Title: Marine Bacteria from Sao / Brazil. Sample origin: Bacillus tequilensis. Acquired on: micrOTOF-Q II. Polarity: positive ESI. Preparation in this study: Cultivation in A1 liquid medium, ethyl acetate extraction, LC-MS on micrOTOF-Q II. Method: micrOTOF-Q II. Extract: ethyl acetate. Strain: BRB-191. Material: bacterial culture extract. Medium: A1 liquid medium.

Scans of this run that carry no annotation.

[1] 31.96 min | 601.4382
mz=89.054 int=7
mz=97.098 int=9
mz=111.114 int=7
mz=117.092 int=20
mz=131.068 int=8
mz=133.085 int=100
mz=177.113 int=11
mz=265.165 int=17
mz=269.280 int=10
mz=283.170 int=10
mz=309.184 int=20
mz=313.309 int=60
mz=314.316 int=15
mz=327.199 int=11
mz=333.189 int=10
mz=353.216 int=28
mz=357.337 int=46
mz=358.340 int=12
mz=397.247 int=22
mz=441.274 int=14
mz=472.291 int=8
mz=472.783 int=10
mz=480.807 int=9
mz=547.333 int=9
mz=591.356 int=16
mz=592.930 int=13
mz=593.431 int=8
mz=595.474 int=7

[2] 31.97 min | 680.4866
mz=95.084 int=18
mz=97.097 int=24
mz=109.101 int=24
mz=111.116 int=31
mz=117.089 int=33
mz=123.114 int=11
mz=133.085 int=100
mz=265.165 int=24
mz=274.181 int=11
mz=295.299 int=13
mz=295.685 int=17
mz=309.190 int=24
mz=339.327 int=52
mz=340.328 int=15
mz=353.218 int=21
mz=354.781 int=16
mz=371.223 int=11
mz=376.798 int=16
mz=383.352 int=41
mz=384.353 int=12
mz=397.243 int=23
mz=398.813 int=11
mz=546.832 int=15
mz=547.340 int=16
mz=671.969 int=65
mz=672.473 int=57
mz=672.968 int=18
mz=680.479 int=75

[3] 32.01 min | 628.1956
mz=267.006 int=8
mz=281.048 int=12
mz=283.035 int=6
mz=285.012 int=18
mz=286.009 int=5
mz=297.082 int=13
mz=298.086 int=4
mz=299.063 int=34
mz=300.064 int=9
mz=301.060 int=4
mz=303.024 int=4
mz=322.083 int=3
mz=341.019 int=3
mz=355.070 int=77
mz=356.070 int=29
mz=357.069 int=16
mz=359.026 int=7
mz=360.025 int=3
mz=371.101 int=100
mz=372.102 int=39
mz=373.096 int=22
mz=374.093 int=5
mz=429.092 int=21
mz=430.089 int=8
mz=431.085 int=7
mz=445.121 int=21
mz=446.121 int=9
mz=447.116 int=7

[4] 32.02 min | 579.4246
mz=111.126 int=11
mz=117.091 int=23
mz=133.087 int=100
mz=265.164 int=23
mz=269.284 int=9
mz=274.162 int=7
mz=283.179 int=14
mz=309.189 int=33
mz=311.202 int=10
mz=313.309 int=58
mz=314.319 int=14
mz=327.203 int=23
mz=353.217 int=42
mz=357.331 int=59
mz=358.335 int=12
mz=371.232 int=13
mz=397.242 int=22
mz=399.270 int=8
mz=419.371 int=11
mz=441.273 int=16
mz=450.284 int=14
mz=463.395 int=13
mz=503.304 int=15
mz=547.325 int=17
mz=577.466 int=8

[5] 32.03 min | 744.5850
mz=109.098 int=1
mz=111.119 int=1
mz=117.088 int=2
mz=133.079 int=1
mz=301.276 int=3
mz=302.269 int=1
mz=327.204 int=1
mz=331.239 int=1
mz=341.329 int=1
mz=346.226 int=1
mz=394.745 int=1
mz=411.345 int=1
mz=455.360 int=1
mz=469.353 int=1
mz=521.399 int=1
mz=539.411 int=1
mz=540.412 int=1
mz=547.316 int=1
mz=579.448 int=1
mz=580.475 int=1
mz=727.538 int=1
mz=741.566 int=1
mz=742.596 int=1
mz=744.584 int=100

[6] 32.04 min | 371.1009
mz=91.048 int=8
mz=97.020 int=7
mz=106.062 int=10
mz=107.054 int=3
mz=112.069 int=8
mz=138.137 int=9
mz=147.065 int=13
mz=267.006 int=11
mz=268.259 int=12
mz=268.975 int=4
mz=281.150 int=12
mz=291.207 int=7
mz=299.058 int=9
mz=305.012 int=9
mz=317.238 int=7
mz=322.987 int=5
mz=324.332 int=18
mz=326.291 int=8
mz=329.170 int=12
mz=352.364 int=6
mz=355.104 int=11
mz=368.416 int=50
mz=369.243 int=5
mz=369.430 int=100

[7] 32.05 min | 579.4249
mz=89.057 int=11
mz=97.097 int=11
mz=111.116 int=11
mz=117.088 int=28
mz=131.071 int=9
mz=133.086 int=100
mz=134.087 int=7
mz=177.113 int=12
mz=265.167 int=21
mz=269.284 int=8
mz=283.182 int=9
mz=309.191 int=28
mz=313.313 int=47
mz=314.318 int=10
mz=327.205 int=8
mz=353.217 int=32
mz=357.336 int=39
mz=358.339 int=11
mz=377.207 int=11
mz=397.243 int=16
mz=415.241 int=7
mz=441.269 int=16
mz=450.273 int=12
mz=450.774 int=7
mz=463.406 int=7
mz=485.304 int=7
mz=503.309 int=9
mz=547.328 int=12

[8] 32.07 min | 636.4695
mz=95.083 int=16
mz=109.098 int=24
mz=111.115 int=21
mz=115.073 int=30
mz=117.090 int=100
mz=133.086 int=56
mz=262.194 int=26
mz=265.169 int=17
mz=274.190 int=17
mz=283.259 int=23
mz=291.214 int=83
mz=292.215 int=20
mz=295.686 int=15
mz=309.197 int=24
mz=311.299 int=23
mz=339.326 int=29
mz=349.257 int=42
mz=353.212 int=23
mz=371.238 int=18
mz=383.351 int=28
mz=397.248 int=17
mz=407.303 int=52
mz=408.302 int=18
mz=441.263 int=15
mz=465.343 int=33
mz=503.310 int=15
mz=628.449 int=17
mz=634.451 int=15

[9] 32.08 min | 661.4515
mz=95.083 int=21
mz=109.099 int=23
mz=111.113 int=31
mz=117.090 int=29
mz=133.086 int=100
mz=254.140 int=20
mz=265.164 int=23
mz=277.277 int=13
mz=295.699 int=16
mz=309.191 int=29
mz=327.192 int=16
mz=339.330 int=56
mz=340.341 int=19
mz=349.183 int=17
mz=353.221 int=23
mz=357.257 int=14
mz=371.224 int=13
mz=383.358 int=19
mz=393.215 int=19
mz=397.242 int=25
mz=524.827 int=14
mz=649.953 int=18
mz=650.465 int=36
mz=653.420 int=21
mz=657.357 int=17
mz=658.466 int=37
mz=658.975 int=34
mz=659.473 int=18

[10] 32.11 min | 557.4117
mz=89.057 int=7
mz=97.098 int=6
mz=117.087 int=16
mz=133.086 int=77
mz=134.088 int=6
mz=177.118 int=8
mz=265.169 int=14
mz=283.177 int=14
mz=283.268 int=7
mz=309.190 int=16
mz=311.290 int=16
mz=313.309 int=39
mz=314.301 int=6
mz=327.203 int=8
mz=333.202 int=6
mz=353.221 int=9
mz=357.335 int=21
mz=371.225 int=9
mz=397.245 int=10
mz=428.266 int=8
mz=441.274 int=8
mz=459.283 int=8
mz=463.398 int=6
mz=503.311 int=9
mz=507.439 int=5
mz=547.334 int=21
mz=554.551 int=100
mz=555.554 int=90

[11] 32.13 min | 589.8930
mz=121.101 int=31
mz=133.095 int=34
mz=263.145 int=34
mz=277.786 int=34
mz=279.057 int=32
mz=283.179 int=32
mz=309.191 int=56
mz=310.203 int=65
mz=313.304 int=48
mz=354.207 int=58
mz=357.327 int=100
mz=358.324 int=33
mz=359.213 int=40
mz=370.214 int=38
mz=388.784 int=34
mz=391.174 int=34
mz=425.322 int=36
mz=447.267 int=62
mz=469.258 int=37
mz=485.291 int=38
mz=546.358 int=32
mz=553.354 int=43
mz=560.443 int=37
mz=566.709 int=34
mz=570.415 int=38
mz=573.411 int=74
mz=573.523 int=47
mz=587.403 int=82

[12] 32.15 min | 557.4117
mz=97.097 int=7
mz=111.120 int=8
mz=117.091 int=22
mz=131.068 int=9
mz=133.085 int=100
mz=177.117 int=9
mz=265.166 int=18
mz=269.288 int=10
mz=283.173 int=10
mz=309.196 int=23
mz=311.273 int=7
mz=313.309 int=46
mz=314.312 int=14
mz=327.203 int=9
mz=353.217 int=20
mz=357.340 int=28
mz=358.338 int=8
mz=397.244 int=17
mz=415.256 int=7
mz=419.365 int=7
mz=428.265 int=14
mz=436.771 int=7
mz=441.276 int=11
mz=459.275 int=7
mz=503.310 int=12
mz=547.331 int=23
mz=554.547 int=52
mz=555.551 int=40
